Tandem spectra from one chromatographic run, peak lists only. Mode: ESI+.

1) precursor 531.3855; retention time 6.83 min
Low [0-5%] at m/z 181.0273, 201.1657, 215.0360, 245.0659, 263.0847, 284.2173, 293.2169, 299.2002.
Mid [5-20%] at m/z 319.1093, 375.1654.
High [20-100%] at m/z 184.0715, 531.3851.

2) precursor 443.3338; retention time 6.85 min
Low [0-5%] at m/z 102.0549, 125.0014, 163.0166, 261.1316, 282.1477.
Mid [5-20%] at m/z 184.0751.
High [20-100%] at m/z 443.3332.

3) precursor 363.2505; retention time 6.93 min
Low [0-5%] at m/z 105.0361, 189.0434, 210.1142, 227.0320, 230.1073, 245.0753, 261.0946, 262.0831, 279.1465.
Mid [5-20%] at m/z 333.2382.
High [20-100%] at m/z 209.1152, 363.2482.

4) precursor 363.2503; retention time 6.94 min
Low [0-5%] at m/z 123.0359, 143.0854, 148.1196, 184.0732, 210.1152, 213.0795, 235.1259, 245.0415, 251.0454, 258.0997, 263.0740, 277.0844, 331.2249, 333.2351.
High [20-100%] at m/z 209.1154, 363.2509.

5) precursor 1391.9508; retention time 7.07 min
Low [0-5%] at m/z 185.0760, 696.4792, 697.4875, 710.4915, 711.4995, 719.4670, 1359.9220.
Mid [5-20%] at m/z 666.4620, 718.4559, 1391.9598.
High [20-100%] at m/z 184.0730, 664.4537, 665.4574.

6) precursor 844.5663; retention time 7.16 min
Low [0-5%] at m/z 659.4897, 783.4704, 842.5528.
Mid [5-20%] at m/z 185.0762, 663.5025, 786.4976, 787.4960.
High [20-100%] at m/z 184.0734, 661.5001, 662.5052, 785.4943, 844.5662.

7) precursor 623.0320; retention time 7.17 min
Low [0-5%] at m/z 125.9924, 287.9468, 289.9412, 329.9590, 353.9537, 373.9640, 395.9665.
Mid [5-20%] at m/z 184.0742, 331.9522, 351.9609, 393.9710, 413.9763, 415.9729, 455.9869, 457.9800, 478.9902, 541.0079.
High [20-100%] at m/z 475.9933, 477.9888, 540.0058, 558.0179, 623.0320.

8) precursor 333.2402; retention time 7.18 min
Low [0-5%] at m/z 185.0873, 291.1267.
Mid [5-20%] at m/z 184.0739, 331.2184.
High [20-100%] at m/z 333.2425.

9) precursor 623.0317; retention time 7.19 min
Low [0-5%] at m/z 125.9912, 269.9380, 290.9265, 333.9472, 395.9671.
Mid [5-20%] at m/z 184.0732, 289.9454, 291.9362, 331.9538, 351.9588, 353.9571, 413.9767, 415.9709, 455.9877, 457.9834, 541.0077.
High [20-100%] at m/z 393.9713, 475.9937, 477.9886, 540.0061, 558.0178, 623.0320.

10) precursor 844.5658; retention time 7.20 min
Low [0-5%] at m/z 659.4915, 663.5052, 783.4765, 787.4962, 842.5450.
Mid [5-20%] at m/z 185.0767, 662.5051, 785.4922, 786.4940, 844.5662.
High [20-100%] at m/z 184.0733, 661.5009.

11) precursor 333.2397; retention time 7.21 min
Low [0-5%] at m/z 108.0451, 124.9959, 222.8973, 236.8794, 245.2074.
Mid [5-20%] at m/z 331.2236.
High [20-100%] at m/z 184.0730, 333.2390.

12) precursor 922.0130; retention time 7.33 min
Low [0-5%] at m/z 104.1123, 148.0047, 431.9423, 677.9695, 789.9820, 865.4542, 865.4982.
Mid [5-20%] at m/z 185.0758.
High [20-100%] at m/z 184.0731, 922.0124.

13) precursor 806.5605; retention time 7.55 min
Low [0-5%] at m/z 146.9839, 626.4501, 750.4400, 806.5621.
Mid [5-20%] at m/z 185.0772, 625.4427, 749.4361.
High [20-100%] at m/z 184.0734.

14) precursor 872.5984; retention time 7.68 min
Low [0-5%] at m/z 485.3313, 688.5240, 811.5032, 812.5297, 815.5155, 870.5926.
Mid [5-20%] at m/z 185.0763, 687.5130, 690.5355, 691.5175, 814.5275, 872.5996.
High [20-100%] at m/z 184.0723, 689.5310, 813.5219.

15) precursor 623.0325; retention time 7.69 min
Low [0-5%] at m/z 290.9288, 353.9554.
Mid [5-20%] at m/z 184.0738, 289.9429, 331.9541, 351.9600, 393.9712, 413.9778, 415.9728, 457.9840, 475.9926, 478.9892, 541.0082.
High [20-100%] at m/z 455.9874, 477.9901, 540.0062, 558.0163, 623.0320.

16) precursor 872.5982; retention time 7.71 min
Low [0-5%] at m/z 125.0002, 146.9814, 688.5217, 811.4792, 811.5233, 812.4958, 812.5342, 815.5261.
Mid [5-20%] at m/z 185.0741, 687.5193, 690.5328, 691.5367, 814.5275, 870.5806, 872.5925.
High [20-100%] at m/z 184.0731, 689.5320, 813.5223.

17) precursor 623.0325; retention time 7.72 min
Low [0-5%] at m/z 269.9370, 349.9650, 353.9575, 373.9656, 395.9648, 478.9887.
Mid [5-20%] at m/z 184.0746, 287.9482, 289.9437, 331.9533, 351.9603, 393.9712, 413.9771, 415.9730, 455.9870, 457.9879, 475.9954, 541.0082.
High [20-100%] at m/z 477.9893, 540.0058, 558.0158, 623.0320.

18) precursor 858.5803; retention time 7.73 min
Low [0-5%] at m/z 146.9840, 185.0773, 186.0775, 489.3611, 531.3676, 672.4245, 673.4963, 677.5309, 801.5026.
Mid [5-20%] at m/z 613.3488, 800.5104.
High [20-100%] at m/z 184.0734, 675.5164, 676.5210, 799.5090, 858.5862.

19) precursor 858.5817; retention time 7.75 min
Low [0-5%] at m/z 146.9819, 185.0777, 489.3537, 490.3574, 613.3467, 673.4948, 797.4919.
Mid [5-20%] at m/z 677.5214, 800.5110, 801.5152.
High [20-100%] at m/z 184.0727, 675.5175, 676.5223, 799.5095, 858.5836.

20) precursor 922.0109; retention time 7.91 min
Low [0-5%] at m/z 105.0731, 185.0756, 236.0519, 239.0956, 262.0635, 272.1724, 283.9928, 295.2418, 313.2749, 438.1017, 506.2343, 532.4028, 562.3195, 571.0635, 608.5743, 609.3117, 627.4584, 789.9983, 799.5074, 858.5742.
High [20-100%] at m/z 184.0732, 922.0107.

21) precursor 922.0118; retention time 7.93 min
Low [0-5%] at m/z 95.0839, 146.9819, 147.0653, 268.0156, 281.0103, 283.9970, 305.9769, 389.3019, 420.3480, 477.1593, 521.3362, 563.3207, 677.9504, 677.9886, 789.9838, 863.4999, 918.6104, 919.5977.
Mid [5-20%] at m/z 185.0735, 525.3366.
High [20-100%] at m/z 184.0736, 922.0098.

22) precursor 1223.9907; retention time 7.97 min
Low [0-5%] at m/z 425.3305, 464.3496, 823.6577, 824.6590.
Mid [5-20%] at m/z 442.3370.
High [20-100%] at m/z 423.3235, 424.3268, 441.3338.

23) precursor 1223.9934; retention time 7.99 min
Low [0-5%] at m/z 650.4482, 812.5186, 823.6411, 1221.9714.
Mid [5-20%] at m/z 184.0726, 425.3283, 442.3396, 464.3575.
High [20-100%] at m/z 423.3233, 424.3241, 441.3364.

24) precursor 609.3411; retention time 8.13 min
Low [0-5%] at m/z 155.1082, 311.2991, 313.2807, 371.1170, 442.3266, 607.4423.
Mid [5-20%] at m/z 184.0730, 283.2654.
High [20-100%] at m/z 609.3387.

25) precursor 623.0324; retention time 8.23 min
Low [0-5%] at m/z 287.9479, 289.9427, 333.9531, 353.9565, 395.9698, 559.0197.
Mid [5-20%] at m/z 331.9550, 351.9601, 393.9708, 413.9760, 415.9724, 455.9891, 457.9832, 541.0095.
High [20-100%] at m/z 475.9947, 477.9896, 540.0073, 558.0173, 623.0331.

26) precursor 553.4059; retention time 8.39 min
Mid [5-20%] at m/z 111.1152, 119.0894, 141.1295, 175.0418, 184.0696, 185.0770, 221.1127, 268.2946, 281.2950, 283.2781, 297.1689, 297.2621, 298.3461, 313.2805, 551.5056.
High [20-100%] at m/z 241.1409, 280.2631, 282.2806, 296.2572, 550.6281, 551.6288, 553.4073.

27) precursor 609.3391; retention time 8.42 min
Low [0-5%] at m/z 113.0967, 197.1327, 224.1677, 225.1628, 247.2030, 283.2619, 310.3053, 313.2749, 324.1747, 494.3942, 573.5232, 607.3362.
Mid [5-20%] at m/z 184.0695, 185.0773.
High [20-100%] at m/z 609.3409.

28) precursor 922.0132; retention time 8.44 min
Low [0-5%] at m/z 161.1354, 305.9770, 307.9907, 325.0389, 421.2154, 443.3488, 478.3210, 525.2414, 650.4496, 678.4697, 710.9605, 735.4645, 789.9865, 841.5709.
High [20-100%] at m/z 184.0730, 922.0119.

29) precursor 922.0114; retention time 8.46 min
Low [0-5%] at m/z 102.0969, 199.1598, 205.1050, 266.9983, 283.9999, 285.0085, 303.9896, 315.0204, 317.1535, 318.1572, 422.1089, 525.2584, 540.1001, 565.9564, 789.9848.
Mid [5-20%] at m/z 305.9816.
High [20-100%] at m/z 184.0736, 922.0084.

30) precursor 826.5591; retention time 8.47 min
Low [0-5%] at m/z 125.0001, 185.0742, 645.5001, 769.4991.
Mid [5-20%] at m/z 644.4925, 767.4873, 768.4819, 826.5554.
High [20-100%] at m/z 184.0735, 643.4884.

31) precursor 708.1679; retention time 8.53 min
Low [0-5%] at m/z 142.1243, 182.0760, 193.1342, 193.1565, 209.1142, 227.0355, 299.1307, 300.0750, 303.0541, 317.2574, 355.0653, 704.4992, 705.5280.
Mid [5-20%] at m/z 185.0751, 295.1551, 356.0689, 358.0728, 365.2314.
High [20-100%] at m/z 184.0729, 708.1675.

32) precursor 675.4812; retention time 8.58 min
Low [0-5%] at m/z 122.0359, 180.1130, 367.2455, 407.2307, 435.2642.
Mid [5-20%] at m/z 185.0727, 236.1348, 265.1374, 277.1738, 292.1255, 293.1408, 295.1561, 333.2395, 335.2479, 363.2125, 421.2553, 675.4836.
High [20-100%] at m/z 184.0741, 209.1163, 221.1163, 235.1309, 264.1337.

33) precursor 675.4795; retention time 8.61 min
Low [0-5%] at m/z 101.0736, 181.1562, 185.0783, 186.0813, 190.1064, 193.1387, 196.1444, 218.0931, 255.1858, 265.1442, 421.2634, 422.2767, 486.3257, 673.4801, 673.5231.
Mid [5-20%] at m/z 180.1114, 221.1161, 235.1286, 333.2385, 363.2145.
High [20-100%] at m/z 184.0741, 264.1345.

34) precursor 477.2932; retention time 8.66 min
Low [0-5%] at m/z 119.0915, 256.2631, 366.1796, 475.2390.
Mid [5-20%] at m/z 147.1181, 177.0130, 251.0464, 254.0462, 271.0540, 310.1046, 365.1655.
High [20-100%] at m/z 253.0439, 309.1034.

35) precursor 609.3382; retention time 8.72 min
Low [0-5%] at m/z 97.1021, 158.1183, 227.1265, 283.2637.
Mid [5-20%] at m/z 184.0716.
High [20-100%] at m/z 609.3373.

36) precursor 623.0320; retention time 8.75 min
Low [0-5%] at m/z 269.9368, 291.9396, 329.9582, 333.9493, 353.9554, 373.9647, 478.9836.
Mid [5-20%] at m/z 289.9432, 331.9544, 351.9604, 395.9682, 413.9764, 415.9737, 457.9842, 541.0086.
High [20-100%] at m/z 393.9701, 455.9878, 475.9937, 477.9906, 540.0072, 558.0172, 623.0324.

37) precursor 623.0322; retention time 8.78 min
Low [0-5%] at m/z 269.9386, 287.9466, 290.9279, 333.9517, 353.9573, 373.9645, 395.9668, 457.9844, 559.0195.
Mid [5-20%] at m/z 289.9431, 331.9550, 351.9620, 413.9763, 415.9747, 455.9861, 541.0090.
High [20-100%] at m/z 393.9704, 475.9944, 477.9907, 540.0063, 558.0170, 623.0327.

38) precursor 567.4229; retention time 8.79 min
Mid [5-20%] at m/z 184.0736, 222.1212, 255.1534, 257.1743, 263.1606, 281.2947, 283.2810, 284.2972, 299.3049, 309.3282, 311.3125, 312.3235, 327.3357, 328.3493, 333.2362, 335.2575, 467.3363.
High [20-100%] at m/z 141.0522, 221.1160, 235.1338, 282.2791, 310.3094.

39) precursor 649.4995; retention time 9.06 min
Mid [5-20%] at m/z 123.1214, 165.1722, 185.0752, 198.0629, 205.1583, 209.1160, 252.2658, 255.1607, 264.2772, 278.2852, 351.2477, 407.2768, 425.1557, 481.2188, 519.3740, 533.3799, 534.3964, 537.2757, 538.2859, 647.4954, 649.5021.
High [20-100%] at m/z 184.0738.

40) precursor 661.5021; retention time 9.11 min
Mid [5-20%] at m/z 163.1176, 189.1094, 235.1289, 250.0037, 250.2545, 264.2657, 349.2381, 375.0263, 405.2614, 491.3379, 495.2674, 551.3303, 585.2961, 603.4996.
High [20-100%] at m/z 184.0730, 659.5259, 661.5017.

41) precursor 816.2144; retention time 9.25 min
Low [0-5%] at m/z 104.1081, 227.0350, 240.0896, 241.0959, 281.0493, 300.0661, 301.0542, 303.0139, 357.0680, 415.0430, 625.3536, 814.5533.
Mid [5-20%] at m/z 167.0542, 225.0439, 239.0928, 285.0081, 299.0613, 355.0715, 356.0726, 359.0336, 373.0794.
High [20-100%] at m/z 184.0731.

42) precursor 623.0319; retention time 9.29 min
Low [0-5%] at m/z 287.9469, 290.9277, 291.9389, 329.9584, 395.9680, 478.9908, 559.0181.
Mid [5-20%] at m/z 289.9442, 331.9547, 351.9624, 353.9571, 393.9716, 413.9763, 415.9712, 457.9821, 541.0087.
High [20-100%] at m/z 455.9887, 475.9943, 477.9906, 540.0065, 558.0182, 623.0323.

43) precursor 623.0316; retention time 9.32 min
Low [0-5%] at m/z 287.9481, 290.9266, 329.9586, 333.9495, 353.9558, 411.9794, 478.9845.
Mid [5-20%] at m/z 289.9438, 331.9520, 351.9599, 393.9703, 395.9658, 413.9790, 415.9736, 455.9860, 457.9812, 541.0073.
High [20-100%] at m/z 475.9940, 477.9899, 540.0064, 558.0162, 623.0324.

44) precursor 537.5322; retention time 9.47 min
Low [0-5%] at m/z 109.0981, 215.1398, 247.0064, 253.2678, 256.2617, 265.2660, 280.2751, 284.3024, 300.3110.
Mid [5-20%] at m/z 264.2699, 281.2984, 283.2807, 299.3043.
High [20-100%] at m/z 282.2782.

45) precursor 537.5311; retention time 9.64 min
Low [0-5%] at m/z 123.0781, 175.0173, 184.0724, 264.2716, 265.2585, 279.2790, 281.2629, 297.2892, 298.2994, 300.3104.
Mid [5-20%] at m/z 280.2656, 281.2936, 283.2843, 284.2891, 299.3069.
High [20-100%] at m/z 282.2786.

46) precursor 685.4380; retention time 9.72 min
Low [0-5%] at m/z 142.9451, 153.0517, 185.0741, 195.0813, 523.4690, 608.4113, 683.5201.
Mid [5-20%] at m/z 184.0750.
High [20-100%] at m/z 685.4363.

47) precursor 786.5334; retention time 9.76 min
Low [0-5%] at m/z 122.0747, 123.0933, 126.0630, 439.2007, 440.2066, 497.2638, 553.3383, 609.3896.
Mid [5-20%] at m/z 125.0836, 184.0730, 496.2679, 552.3317, 608.3945, 663.4558, 664.4521, 665.4601.
High [20-100%] at m/z 124.0872, 495.2661, 551.3297, 607.3921.

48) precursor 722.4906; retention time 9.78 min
Low [0-5%] at m/z 383.1404, 440.2091, 609.3964, 665.4597.
Mid [5-20%] at m/z 439.2028, 497.2747, 553.3361, 664.4557.
High [20-100%] at m/z 495.2663, 496.2691, 551.3286, 552.3306, 607.3909, 608.3941, 663.4528, 685.4346.

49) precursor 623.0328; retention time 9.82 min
Low [0-5%] at m/z 287.9486, 290.9265, 291.9392, 311.9492, 353.9563, 395.9656, 478.9876.
Mid [5-20%] at m/z 289.9420, 331.9532, 351.9598, 373.9659, 413.9778, 415.9725, 455.9865, 457.9831, 541.0073.
High [20-100%] at m/z 393.9704, 475.9955, 477.9890, 540.0067, 558.0161, 623.0313.

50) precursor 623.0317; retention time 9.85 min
Low [0-5%] at m/z 287.9460, 373.9661, 559.0218.
Mid [5-20%] at m/z 269.9398, 289.9422, 290.9288, 329.9569, 331.9543, 351.9582, 353.9555, 395.9676, 413.9763, 415.9731, 457.9825, 541.0095.
High [20-100%] at m/z 393.9709, 455.9883, 475.9926, 477.9913, 540.0063, 558.0176, 623.0325.

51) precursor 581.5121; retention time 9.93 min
Low [0-5%] at m/z 147.1134, 199.0906, 215.1734, 283.2593, 299.3093, 313.2497, 339.1222, 386.2777, 452.9947.
Mid [5-20%] at m/z 133.0654, 280.2632, 282.2794, 333.1675, 579.4902.
High [20-100%] at m/z 581.5103.

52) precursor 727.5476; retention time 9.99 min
Low [0-5%] at m/z 157.9941, 242.0845, 280.1147, 514.3784, 584.3950.
Mid [5-20%] at m/z 139.0852, 167.0665, 203.1019, 257.1625, 496.2645, 497.2772, 513.3831, 583.4104, 640.4672, 640.5712, 670.4767, 687.4355, 725.5841.
High [20-100%] at m/z 511.3779, 512.3729, 685.4316, 686.4404.

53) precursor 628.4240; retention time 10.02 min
Mid [5-20%] at m/z 249.0767, 251.0608, 265.0746, 311.0794, 313.0810, 325.0867, 353.1233, 515.2973, 543.3354, 585.3798, 589.4052, 605.4004, 606.4123.
High [20-100%] at m/z 277.0770, 529.3118, 530.3228, 571.3569, 572.3713, 573.3706, 574.3685, 587.3886, 588.3986.

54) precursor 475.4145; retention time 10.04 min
Low [0-5%] at m/z 147.0845, 169.0855, 183.0023, 367.8018, 473.3000, 473.3474, 473.3916.
Mid [5-20%] at m/z 108.0521, 121.0649.
High [20-100%] at m/z 107.0502, 149.0602, 163.1125.

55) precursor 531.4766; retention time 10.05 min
Mid [5-20%] at m/z 108.0533, 147.0820, 148.0842, 161.0980, 167.0716, 179.1045, 189.0891, 203.1361, 207.1052, 220.1822, 233.1825, 301.1974, 344.0913, 515.4413, 516.4456, 529.3782, 529.4542.
High [20-100%] at m/z 107.0502, 149.0593, 163.1117, 219.1741, 235.1693.

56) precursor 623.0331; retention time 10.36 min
Low [0-5%] at m/z 267.9404, 290.9323, 353.9573, 373.9676, 395.9699, 411.9808, 478.9918.
Mid [5-20%] at m/z 289.9433, 331.9548, 351.9600, 393.9714, 413.9773, 415.9722, 457.9861, 475.9940, 541.0074, 559.0211.
High [20-100%] at m/z 455.9879, 477.9908, 540.0072, 558.0166, 623.0339.

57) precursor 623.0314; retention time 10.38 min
Low [0-5%] at m/z 247.9335, 248.9794, 274.9318, 352.9464, 395.9677, 457.9878, 478.9882, 559.0159.
Mid [5-20%] at m/z 269.9434, 289.9424, 331.9542, 351.9584, 413.9760, 415.9719, 455.9866, 541.0110.
High [20-100%] at m/z 393.9716, 475.9939, 477.9911, 540.0071, 558.0181, 623.0319.

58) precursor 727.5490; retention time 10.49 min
Low [0-5%] at m/z 152.0812, 181.0856, 257.1538, 359.1812, 513.3879, 553.4217, 585.4132, 597.4573, 640.4608, 641.4697, 671.4840, 686.4433, 687.4523, 727.5535.
Mid [5-20%] at m/z 583.3929, 584.4100, 670.4730, 685.4350.
High [20-100%] at m/z 511.3766, 512.3807.

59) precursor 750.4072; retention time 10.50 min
Low [0-5%] at m/z 132.1054, 158.9850, 387.2108, 579.4205, 693.3453, 695.3477, 747.5714.
Mid [5-20%] at m/z 712.3903.
High [20-100%] at m/z 709.3787, 710.3829, 711.3797.

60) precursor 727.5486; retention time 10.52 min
Low [0-5%] at m/z 197.0780, 237.1142, 455.3141, 525.3969, 539.4058, 585.4141, 641.4712, 671.4807, 672.4799, 727.5425.
Mid [5-20%] at m/z 152.0827, 181.0826, 257.1491, 513.3833, 583.4042, 584.4067, 640.4717, 670.4781, 685.4427, 686.4417.
High [20-100%] at m/z 511.3750, 512.3808.

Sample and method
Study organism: Chordata
MS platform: maXis
Extract: methanol (100%)
Method: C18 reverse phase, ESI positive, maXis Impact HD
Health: no disease reported
Material: feces (bile acid extract)
Animal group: reptile
Dataset: TEST Bile Acids
